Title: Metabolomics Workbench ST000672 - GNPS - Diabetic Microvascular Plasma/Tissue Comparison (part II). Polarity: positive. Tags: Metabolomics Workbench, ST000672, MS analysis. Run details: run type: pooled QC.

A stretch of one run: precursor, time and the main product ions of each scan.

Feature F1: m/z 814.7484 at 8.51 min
184.074:198 284.295:45 634.649:581 652.659:999 796.692:73

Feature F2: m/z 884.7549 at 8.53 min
184.074:127 339.288:436 423.381:482 646.654:58 686.671:49 687.626:999 704.689:51 705.638:301 808.700:154 825.560:150 849.695:105 866.731:212

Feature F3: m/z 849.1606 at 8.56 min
184.075:366 185.076:150 186.078:110 187.079:43 504.343:77 562.418:33 563.431:20 661.624:37 663.613:20 664.635:28 678.993:39 791.642:30 819.619:45 830.653:58 831.677:29 844.679:100 845.671:54 845.694:37 846.458:32 846.675:57 846.967:47 849.161:999

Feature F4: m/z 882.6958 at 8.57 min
184.074:425 320.330:100 672.667:71 684.662:347 699.574:47 702.676:339 823.561:920 864.729:999 870.690:82 871.689:152

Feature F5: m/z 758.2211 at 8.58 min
147.066:28 184.074:31 207.035:15 221.084:43 281.051:192 295.106:14 326.953:9 326.971:15 339.284:29 341.018:93 355.072:48 369.124:10 415.033:53 420.326:32 429.089:85 445.119:9 503.107:105 758.218:999

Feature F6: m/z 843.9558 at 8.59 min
184.074:999

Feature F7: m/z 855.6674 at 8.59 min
184.073:180 683.592:93 714.643:293 807.588:126 844.678:999 845.683:165 855.663:670

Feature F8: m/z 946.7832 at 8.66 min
184.073:111 844.679:138 845.676:999

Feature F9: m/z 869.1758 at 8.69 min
146.984:66 184.074:890 185.075:48 661.613:88 663.611:47 683.594:95 684.594:148 685.601:242 687.625:72 709.605:49 807.588:108 808.592:147 809.585:336 810.588:100 833.606:134 834.607:99 844.679:999 845.682:739 846.689:72 866.660:960 867.665:818 869.174:517

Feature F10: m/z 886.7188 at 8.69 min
337.275:59 338.276:43 426.406:80 427.406:40 571.470:68 573.485:108 597.486:141 599.504:65 687.637:41 688.633:42 689.636:218 701.651:67 724.703:41 826.592:98 851.711:861 869.714:54 886.732:999

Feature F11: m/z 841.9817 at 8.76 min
184.074:54 264.269:112 265.272:66 643.656:111 660.663:60 661.668:373 679.677:52 823.721:999

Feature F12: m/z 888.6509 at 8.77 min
184.073:66 526.319:42 571.479:53 573.487:336 574.498:48 575.491:71 590.478:50 591.493:93 599.511:224 601.505:103 617.507:89 689.644:117 703.660:618 830.663:478 853.723:999 867.677:47 871.727:83 871.753:90

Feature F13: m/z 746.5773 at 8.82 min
184.074:513 308.292:49 309.302:51 310.310:999 339.290:781 340.295:42 605.549:580 631.567:68 728.552:46 729.575:53

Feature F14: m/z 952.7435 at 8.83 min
184.073:78 894.692:999 952.748:307

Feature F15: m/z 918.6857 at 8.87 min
184.073:46 689.637:32 690.644:184 713.633:9 735.619:43 830.660:18 831.667:136 859.616:61 859.697:21 860.699:163 918.691:999

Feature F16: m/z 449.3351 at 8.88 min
59.064:717 321.208:199 321.237:66 336.200:90 394.287:73 432.359:51 449.340:999

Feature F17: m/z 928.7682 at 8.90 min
184.074:80 825.565:50 868.607:260 870.695:999

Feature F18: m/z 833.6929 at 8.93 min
184.073:109 690.644:203 691.649:197 692.653:999

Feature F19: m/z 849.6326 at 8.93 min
184.072:88 186.077:25 533.433:24 576.526:98 598.226:26 641.274:59 662.611:70 684.344:48 689.643:336 690.666:41 692.676:62 790.586:29 814.681:67 814.712:104 825.582:29 838.602:30 844.671:106 845.674:72 845.701:80 846.695:46 847.425:30 849.642:999

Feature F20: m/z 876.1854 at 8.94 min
184.073:823 185.078:140 186.080:101 504.352:88 605.479:94 689.636:169 690.647:859 691.650:791 709.603:87 789.617:89 817.642:97 818.668:204 821.599:173 822.602:87 841.720:352 858.692:999 859.698:857 860.691:126 870.694:939 871.696:874 872.703:293 876.174:629

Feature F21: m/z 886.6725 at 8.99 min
184.073:154 339.290:367 425.398:482 573.489:77 589.483:96 615.499:74 689.642:999 707.653:237 869.716:62 880.673:59

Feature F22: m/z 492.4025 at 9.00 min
102.129:999 251.038:47 269.168:44 307.112:94 321.217:43 363.171:155 419.238:115 475.299:254 492.405:450

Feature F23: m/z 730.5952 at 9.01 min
294.316:53 307.297:68 339.290:999 340.294:56 392.291:547 589.531:46 589.558:215

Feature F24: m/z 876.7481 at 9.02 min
184.073:904 185.076:303 186.077:305 187.082:53 504.341:53 585.491:50 689.640:104 690.652:91 691.652:343 697.612:85 818.655:57 821.599:117 835.618:93 841.728:259 858.688:914 859.690:159 872.704:999 873.714:262

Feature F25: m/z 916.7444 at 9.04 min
184.073:89 601.513:44 858.693:999 881.755:124 916.748:341

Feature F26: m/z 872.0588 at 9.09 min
184.073:999

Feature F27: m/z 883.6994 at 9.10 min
184.073:126 711.620:92 835.615:123 872.709:999 873.712:272 883.697:164

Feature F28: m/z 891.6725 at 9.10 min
184.071:11 504.343:102 573.487:31 574.490:59 575.507:23 576.503:55 590.453:113 600.503:18 601.520:30 602.527:71 689.648:44 707.496:39 707.997:19 750.555:14 824.539:12 851.594:29 856.743:214 872.707:36 873.704:11 874.760:37 888.823:10 891.682:999

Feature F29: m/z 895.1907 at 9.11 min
146.982:107 184.074:44 689.648:224 690.645:149 711.628:758 712.628:537 835.617:977 836.622:999 892.838:70 895.193:211

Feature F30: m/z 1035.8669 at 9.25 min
574.560:41 575.557:44 1017.844:999 1035.855:284

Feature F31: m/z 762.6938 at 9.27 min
184.073:207 263.237:44 463.377:444 465.393:869 489.393:80 491.408:999 517.422:70 519.440:127 545.454:119 547.471:212 573.486:785 575.503:233 601.515:418 680.623:42 745.629:157

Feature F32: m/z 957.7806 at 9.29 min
184.073:134 870.697:390 872.700:75 873.715:75 874.709:294 897.640:185 898.722:73 899.725:999

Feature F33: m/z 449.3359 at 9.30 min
59.064:547 321.216:51 336.191:58 449.339:999

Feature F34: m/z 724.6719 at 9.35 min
339.282:44 409.329:75 423.348:828 425.362:882 426.405:54 437.366:158 451.379:418 453.393:139 465.394:49 479.408:63 549.484:203 563.499:77 577.520:215 591.536:226 605.550:999 619.562:81 689.637:205 706.696:52

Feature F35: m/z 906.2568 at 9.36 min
207.033:14 221.084:35 267.000:10 281.049:39 295.106:11 341.017:53 355.070:115 400.985:8 415.040:13 429.089:167 503.103:13 577.119:7 847.696:8 870.750:16 871.754:7 889.220:8 894.699:11 906.257:999

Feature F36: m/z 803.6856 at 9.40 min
59.064:30 184.075:42 339.290:62 340.292:51 366.375:72 367.377:92 413.266:427 662.615:154 688.630:239 785.631:22 786.615:29 786.656:31 803.675:999

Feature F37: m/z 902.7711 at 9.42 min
184.073:99 589.515:58 601.519:134 603.498:242 605.514:154 717.672:88 844.678:999 885.754:77 894.697:73

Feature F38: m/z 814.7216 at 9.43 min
184.073:391 185.076:46 197.082:107 198.085:49 261.223:70 337.274:69 515.409:115 517.425:999 519.441:788 543.441:362 545.456:133 547.471:164 569.456:61 571.473:254 573.487:265 575.501:50 597.488:624 599.501:561 601.516:97 779.651:108 796.683:53 797.660:799

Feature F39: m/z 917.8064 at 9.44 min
184.074:26 575.488:15 599.502:20 600.502:31 601.518:121 602.521:163 603.532:48 604.536:87 615.505:13 616.494:35 617.513:143 618.514:288 619.531:60 620.531:143 646.557:15 830.658:48 859.695:221 872.707:34 873.704:22 882.747:67 900.774:81 917.795:999

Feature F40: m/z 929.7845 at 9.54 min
184.073:57 602.516:23 629.509:31 630.517:28 632.524:36 818.546:26 842.661:157 846.684:25 847.656:34 870.684:39 871.699:490 872.721:33 894.666:21 894.728:32 929.783:999

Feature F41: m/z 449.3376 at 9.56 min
59.063:594 59.085:27 321.199:25 449.336:999

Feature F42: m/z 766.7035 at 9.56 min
465.388:76 466.397:188 467.405:377 468.412:551 469.418:497 491.409:244 492.412:775 493.417:898 494.427:160 495.435:207 520.445:174 521.450:322 522.465:80 548.476:159 549.479:294 550.490:157 551.493:213 575.501:99 576.505:500 577.510:999 579.523:164 605.546:116

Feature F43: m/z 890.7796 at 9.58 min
184.074:18 545.455:40 571.479:14 573.484:29 575.504:148 577.520:166 589.489:27 591.499:321 593.512:38 599.506:17 601.521:27 603.533:105 617.514:322 619.531:53 855.738:36 872.695:14 872.721:21 873.748:177 886.727:42 890.772:999

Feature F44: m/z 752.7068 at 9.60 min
88.115:55 339.289:59 392.289:50 452.414:123 453.394:627 465.393:97 467.411:169 479.409:999 481.426:800 493.426:586 495.442:112 507.439:570 509.455:170 521.457:304 535.471:509 549.488:417 563.509:298 577.519:670 689.642:57 709.499:83 709.530:61 717.664:146

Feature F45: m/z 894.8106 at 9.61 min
146.981:68 184.074:42 575.500:111 577.518:810 579.529:60 595.470:63 596.472:142 597.481:275 598.490:236 599.494:299 603.534:404 605.542:124 621.537:45 689.643:196 711.622:672 835.615:999 859.772:202 877.720:388

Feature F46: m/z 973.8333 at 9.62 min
184.073:96 872.707:800 886.724:999 973.840:246

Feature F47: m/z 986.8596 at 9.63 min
88.114:73 184.071:46 705.661:16 729.567:20 730.565:15 822.664:21 867.553:29 873.711:21 886.719:62 896.719:15 898.698:17 898.737:25 899.728:362 926.683:25 986.865:999

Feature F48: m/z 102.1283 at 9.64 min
58.068:105 60.048:591 60.085:373 74.099:53 102.130:999

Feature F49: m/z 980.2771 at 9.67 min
147.065:7 207.034:16 221.082:31 266.997:7 281.050:80 291.232:8 295.101:19 295.116:6 341.020:43 355.071:87 369.119:12 415.031:11 429.088:105 489.049:6 503.106:98 655.484:11 872.700:13 895.690:21 963.682:19 963.723:111 977.130:12 980.275:999

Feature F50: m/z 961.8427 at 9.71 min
184.074:66 873.710:227 874.715:999 961.842:340

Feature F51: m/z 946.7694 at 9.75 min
184.071:59 462.367:13 493.391:15 599.512:35 600.506:13 601.514:30 601.529:23 602.533:16 629.563:15 631.567:35 647.548:26 845.651:31 845.687:109 858.698:35 859.700:202 872.702:15 873.714:33 887.721:38 888.732:177 911.805:85 929.793:16 946.778:999

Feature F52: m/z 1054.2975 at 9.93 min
207.034:11 221.084:30 267.002:8 281.051:60 295.105:13 341.018:23 355.070:112 369.120:10 415.034:9 429.089:64 503.105:46 577.125:13 607.617:11 608.622:14 609.627:9 625.628:24 626.636:32 627.641:19 1035.901:13 1035.945:8 1037.272:30 1054.294:999

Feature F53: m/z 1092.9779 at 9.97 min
264.268:44 630.616:177 648.627:162 1074.922:999

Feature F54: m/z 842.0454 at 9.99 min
123.120:236 184.073:999 561.482:137 702.658:205 768.673:161 768.718:938 823.772:167 823.801:167

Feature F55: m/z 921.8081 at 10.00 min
267.211:42 285.222:51 337.275:79 339.291:57 574.490:44 575.503:124 576.508:204 599.504:150 600.506:288 601.519:552 602.522:999 621.486:150 622.490:309 623.503:180 624.506:337 648.507:48 650.521:43 904.748:540

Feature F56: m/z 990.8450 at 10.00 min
88.113:135 184.074:8 873.698:5 873.722:23 874.724:7 875.719:13 875.751:13 889.740:7 902.708:7 902.746:30 902.777:7 903.756:121 952.761:7 973.666:23 973.754:11 990.843:999

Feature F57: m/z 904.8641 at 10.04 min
88.114:50 102.129:999 184.072:53 547.469:42 573.485:62 575.504:63 601.501:50 622.486:50 623.492:56 624.499:75 817.652:55 886.854:48

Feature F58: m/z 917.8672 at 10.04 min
88.113:999 89.117:98 102.129:53 816.650:57

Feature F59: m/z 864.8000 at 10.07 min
88.114:326 577.523:25 605.548:18 864.793:999

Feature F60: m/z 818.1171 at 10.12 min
104.105:85 125.001:117 184.072:999 185.074:361 633.574:368
